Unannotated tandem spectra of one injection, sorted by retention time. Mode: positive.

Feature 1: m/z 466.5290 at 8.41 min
466.5325 | 100; 464.7725 | 6; 463.7793 | 11; 370.8528 | 6
327.9362 | 6; 259.9396 | 6; 244.0801 | 6; 242.2821 | 9
214.2460 | 8; 123.0420 | 7

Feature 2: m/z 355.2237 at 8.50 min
355.2255 | 100; 353.2593 | 12; 350.3512 | 6; 331.2969 | 7
320.8746 | 7; 315.2661 | 6; 288.9207 | 12; 235.1888 | 7
187.0561 | 7; 147.0840 | 6

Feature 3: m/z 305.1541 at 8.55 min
305.1561 | 100; 303.1111 | 12; 302.1214 | 7; 296.2996 | 8
277.2154 | 8; 262.8777 | 8; 257.0213 | 7; 219.1183 | 9
218.9239 | 7; 158.9613 | 7

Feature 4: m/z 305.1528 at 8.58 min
303.1420 | 74; 303.1069 | 100; 274.0174 | 54; 269.1629 | 56
239.1985 | 54; 234.1889 | 67; 192.9399 | 60; 181.7874 | 56
151.9662 | 52; 149.0215 | 56

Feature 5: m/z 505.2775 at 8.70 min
505.2774 | 100; 437.2330 | 5; 433.2380 | 4; 388.8540 | 4
380.1741 | 4; 353.7260 | 4; 320.8646 | 5; 309.0802 | 6
178.1235 | 4; 144.9430 | 4

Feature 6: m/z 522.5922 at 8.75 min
522.5956 | 100; 487.2080 | 5; 425.3541 | 5; 412.2106 | 4
333.2015 | 5; 288.9200 | 5; 266.2282 | 4; 243.0861 | 5
214.0686 | 5; 182.0823 | 5

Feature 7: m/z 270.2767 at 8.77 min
270.2771 | 100; 246.8649 | 6; 233.0628 | 6; 175.0031 | 6
143.1184 | 5; 141.1441 | 6; 123.9378 | 7; 86.9982 | 7

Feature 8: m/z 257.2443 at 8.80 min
257.2470 | 100; 219.2090 | 3; 215.1999 | 3; 187.1645 | 3
173.1546 | 5; 163.1506 | 4; 159.1353 | 5; 153.1239 | 5
125.1284 | 3; 103.0730 | 4

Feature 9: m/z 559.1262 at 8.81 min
559.1305 | 23; 557.3742 | 6; 557.3251 | 7; 393.2871 | 6
347.1026 | 6; 342.2214 | 6; 302.2133 | 35; 301.2086 | 100
292.2579 | 11; 119.0828 | 6

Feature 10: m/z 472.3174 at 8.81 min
472.3234 | 100; 470.1663 | 9; 459.2907 | 10; 435.3424 | 15
413.2664 | 9; 328.2791 | 10; 273.1192 | 17; 236.1268 | 9
197.9706 | 10; 196.1126 | 11

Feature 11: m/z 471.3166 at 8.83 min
471.3198 | 100; 469.2935 | 5; 468.5345 | 12; 392.1934 | 4
374.2290 | 3; 343.1158 | 3; 301.2058 | 5; 265.9648 | 3
200.9496 | 3; 199.1817 | 3

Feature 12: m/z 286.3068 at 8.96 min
286.3072 | 62; 284.3559 | 7; 284.2924 | 100; 284.2351 | 8
284.1143 | 8; 215.8017 | 8; 190.8469 | 8; 173.1780 | 7
117.1080 | 9; 102.0885 | 7

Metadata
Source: Cyanobacteria
Mass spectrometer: maXis
Preparation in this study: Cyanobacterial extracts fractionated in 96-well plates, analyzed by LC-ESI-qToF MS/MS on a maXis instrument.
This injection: method: LC-ESI-qToF MS/MS, maXis
Title: Cyanobacteria
Repository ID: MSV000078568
